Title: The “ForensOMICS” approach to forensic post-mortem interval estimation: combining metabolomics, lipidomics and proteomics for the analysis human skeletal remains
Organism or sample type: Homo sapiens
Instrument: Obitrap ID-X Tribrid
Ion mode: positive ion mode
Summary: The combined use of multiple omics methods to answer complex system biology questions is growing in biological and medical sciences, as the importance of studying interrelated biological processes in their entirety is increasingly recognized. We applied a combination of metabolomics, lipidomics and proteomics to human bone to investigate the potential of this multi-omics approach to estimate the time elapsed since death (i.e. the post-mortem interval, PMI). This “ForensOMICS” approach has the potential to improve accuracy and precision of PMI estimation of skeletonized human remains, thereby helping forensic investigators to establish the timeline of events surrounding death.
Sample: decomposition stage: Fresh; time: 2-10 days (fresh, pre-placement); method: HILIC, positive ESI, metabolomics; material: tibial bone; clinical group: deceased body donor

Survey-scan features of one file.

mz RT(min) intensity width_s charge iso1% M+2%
660.9842 2.71 1.0e5 9 - - -
822.0690 2.71 9.8e4 10 - - -
568.7327 2.71 8.0e4 4 - - -
189.0863 2.71 7.6e4 3 - - -
138.0656 2.71 7.4e4 6 - - -
253.1154 2.71 7.3e4 7 - - -
472.2739 2.71 7.1e4 2 - - -
842.5233 2.71 6.9e4 3 - - -
556.4399 2.71 6.3e4 5 - - -
172.0598 2.71 6.1e4 3 - - -
924.1373 2.71 5.9e4 7 - - -
241.1538 2.72 2.2e5 3 - - -
668.4794 2.72 2.0e5 8 - - -
314.2678 2.72 1.9e5 6 1 20 -
256.1646 2.72 1.8e5 6 - - -
305.2212 2.72 1.5e5 3 - - -
279.1307 2.72 1.4e5 8 - - -
143.0810 2.72 1.3e5 6 - - -
144.0650 2.72 1.3e5 3 - - -
949.7194 2.72 1.1e5 13 - - -
140.0701 2.72 1.0e5 8 - - -
788.6070 2.72 1.0e5 10 - - -
110.0596 2.72 1.0e5 5 - - -
876.6579 2.72 9.9e4 5 - - -
636.7775 2.72 8.5e4 11 - - -
315.1652 2.72 8.1e4 3 - - -
844.0810 2.72 7.8e4 7 - - -
195.0742 2.72 7.4e4 5 - - -
284.1231 2.72 6.7e4 6 - - -
612.5024 2.72 6.6e4 8 - - -
722.5069 2.72 6.2e4 2 - - -
512.4137 2.72 6.1e4 5 - - -
946.1492 2.72 5.7e4 5 - - -
292.1261 2.72 5.6e4 9 - - -
198.1271 2.73 8.9e4 3 - - -
352.1471 2.74 1.4e5 5 - - -
167.1173 2.74 7.7e4 8 - - -
375.2233 2.74 6.5e4 3 - - -
123.0548 2.75 2.9e5 4 - - -
255.1330 2.75 1.5e5 8 - - -
239.1381 2.75 1.3e5 5 - - -
286.1751 2.75 1.1e5 5 - - -
170.9692 2.75 9.5e4 3 - - -
155.1537 2.75 8.3e4 4 - - -
203.1019 2.75 7.8e4 3 - - -
442.2288 2.75 6.3e4 7 - - -
257.1487 2.76 3.6e5 6 1 14 -
330.1649 2.76 3.1e5 4 - - -
349.2479 2.76 1.0e5 3 - - -
388.2186 2.76 7.3e4 4 - - -
583.4082 2.76 6.3e4 9 - - -
398.2028 2.76 6.2e4 3 - - -
173.4607 2.77 2.1e5 2 - - -
120.0803 2.77 1.9e5 4 - - -
383.1921 2.77 1.3e5 3 - - -
549.0604 2.77 1.2e5 2 - - -
309.1546 2.77 9.9e4 9 - - -
320.1593 2.77 9.2e4 5 - - -
534.3868 2.77 8.9e4 2 - - -
331.1601 2.77 8.6e4 3 - - -
196.1074 2.77 8.2e4 5 - - -
651.1186 2.77 7.5e4 10 - - -
424.3627 2.77 7.4e4 5 - - -
216.1951 2.77 7.1e4 2 - - -
279.2308 2.77 6.7e4 9 - - -
108.0803 2.77 6.5e4 4 - - -
663.4517 2.77 6.5e4 10 - - -
887.6045 2.77 6.1e4 7 - - -
266.1378 2.77 6.0e4 3 - - -
353.1812 2.77 6.0e4 2 - - -
233.0912 2.77 5.9e4 3 - - -
272.0997 2.78 8.3e4 3 - - -
272.1231 2.78 6.2e4 16 - - -
185.1278 2.79 2.5e5 3 - - -
166.0857 2.79 2.3e5 5 - - -
173.0915 2.79 2.3e5 4 - - -
216.1335 2.79 1.1e5 5 - - -
303.2017 2.79 9.6e4 5 - - -
199.1070 2.80 4.0e5 5 1 13 -
278.1742 2.80 2.7e5 8 1 24 -
118.0858 2.80 2.1e5 4 - - -
427.3884 2.80 2.1e5 3 - - -
227.1382 2.80 2.0e5 7 - - -
860.6635 2.80 1.9e5 9 - - -
116.0701 2.80 1.5e5 10 - - -
482.4038 2.80 1.5e5 11 - - -
167.1060 2.80 1.4e5 6 - - -
413.2387 2.80 1.3e5 5 - - -
254.1126 2.80 1.1e5 4 - - -
449.6231 2.80 1.1e5 4 - - -
416.2132 2.80 1.1e5 4 - - -
379.1585 2.80 1.0e5 3 - - -
458.6233 2.80 1.0e5 3 3 64 -
209.0914 2.80 9.5e4 5 - - -
310.1752 2.80 9.4e4 4 - - -
427.2541 2.80 8.7e4 3 - - -
174.1483 2.80 8.6e4 2 - - -
209.1277 2.80 8.5e4 5 - - -
880.6123 2.80 8.3e4 3 - - -
240.1334 2.80 7.9e4 6 - - -
290.2066 2.80 7.9e4 6 - - -
302.1701 2.80 7.6e4 3 - - -
149.0955 2.80 7.3e4 5 - - -
568.4765 2.80 7.1e4 5 - - -
339.1656 2.80 6.3e4 5 - - -
228.0971 2.80 6.3e4 3 - - -
166.1220 2.80 6.1e4 3 - - -
540.4457 2.80 6.0e4 6 - - -
614.4818 2.80 6.0e4 7 - - -
231.1331 2.80 5.6e4 8 - - -
357.1761 2.81 2.3e5 3 - - -
410.1704 2.81 2.2e5 6 1 27 -
197.0914 2.81 1.3e5 4 - - -
298.1534 2.81 1.0e5 3 - - -
486.2915 2.81 7.5e4 5 - - -
242.1128 2.81 6.3e4 8 - - -
597.7493 2.81 6.2e4 8 - - -
194.1534 2.81 5.9e4 3 - - -
494.3180 2.82 3.4e5 7 3 48 -
226.0113 2.82 1.4e5 5 - - -
452.3211 2.82 1.1e5 5 - - -
473.2981 2.82 1.1e5 3 3 61 -
169.0965 2.82 1.0e5 4 - - -
483.8771 2.82 9.0e4 5 - - -
164.0925 2.82 9.0e4 3 - - -
594.9446 2.82 7.4e4 12 - - -
122.0362 2.82 7.3e4 4 - - -
384.2951 2.82 7.0e4 28 - - -
425.3102 2.82 6.3e4 12 - - -
159.1122 2.82 6.2e4 3 - - -
441.2331 2.83 7.8e4 7 - - -
412.2184 2.83 5.5e4 5 - - -
254.1491 2.85 5.9e4 8 - - -
507.2435 2.86 1.9e5 4 1 28 -
210.1230 2.86 1.8e5 6 - - -
487.9736 2.86 7.5e4 7 3 109 -
204.1224 2.87 2.9e5 4 - - -
250.1155 2.87 2.3e5 4 - - -
301.1861 2.87 1.5e5 5 - - -
258.1440 2.87 8.3e4 9 - - -
405.2741 2.87 8.1e4 2 - - -
447.2227 2.87 8.0e4 5 - - -
280.1262 2.87 7.6e4 4 - - -
369.2129 2.87 7.3e4 8 - - -
295.1754 2.87 6.9e4 6 - - -
121.0435 2.87 6.5e4 5 - - -
274.1390 2.87 6.2e4 4 - - -
212.1387 2.87 5.8e4 3 - - -
323.1682 2.88 3.6e5 5 1 14 -
284.1596 2.88 3.1e5 5 1 13 -
268.1534 2.88 1.2e5 4 - - -
198.1230 2.88 1.1e5 9 - - -
502.6494 2.88 8.2e4 3 - - -
282.1428 2.88 7.9e4 13 - - -
217.1539 2.88 7.4e4 2 - - -
466.2921 2.88 7.1e4 5 - - -
369.1765 2.88 6.0e4 6 - - -
219.1736 2.89 2.6e5 5 - - -
225.1338 2.89 1.4e5 4 - - -
471.2914 2.89 1.1e5 4 - - -
638.9710 2.89 9.4e4 5 - - -
247.1157 2.89 9.2e4 3 - - -
454.2651 2.89 7.8e4 4 - - -
423.2743 2.89 7.8e4 11 - - -
902.1241 2.89 6.7e4 13 - - -
383.1921 2.89 6.6e4 3 - - -
359.2395 2.89 6.5e4 5 - - -
316.1854 2.89 6.1e4 2 - - -
208.1073 2.89 5.8e4 4 - - -
651.4544 2.89 5.6e4 8 - - -
142.0493 2.90 1.2e5 3 - - -
239.0996 2.90 1.1e5 8 - - -
338.1679 2.90 9.9e4 5 - - -
276.1545 2.90 9.9e4 3 - - -
286.2367 2.90 8.1e4 9 - - -
469.3595 2.90 8.0e4 16 - - -
259.1643 2.90 6.6e4 5 - - -
199.0706 2.91 1.8e5 3 - - -
353.2063 2.91 1.8e5 7 1 23 -
174.1119 2.91 1.4e5 4 - - -
114.0545 2.91 1.4e5 3 - - -
327.0071 2.91 1.2e5 67 - - -
224.1000 2.91 1.1e5 6 - - -
211.1071 2.91 1.0e5 9 - - -
269.0525 2.91 1.0e5 3 - - -
203.1020 2.91 1.0e5 3 - - -
372.2236 2.91 8.6e4 6 - - -
393.2096 2.91 6.8e4 13 - - -
773.6152 2.91 6.1e4 24 - - -
248.1019 2.91 6.0e4 2 - - -
609.3866 2.91 5.8e4 8 - - -
321.1525 2.91 5.7e4 3 - - -
130.0857 2.92 2.6e5 4 - - -
184.1074 2.92 2.5e5 6 - - -
399.3574 2.92 1.8e5 4 - - -
553.3532 2.92 1.8e5 5 - - -
142.0857 2.92 1.3e5 4 - - -
236.0633 2.92 8.5e4 3 - - -
171.0758 2.92 8.3e4 3 - - -
159.1122 2.92 6.4e4 5 - - -
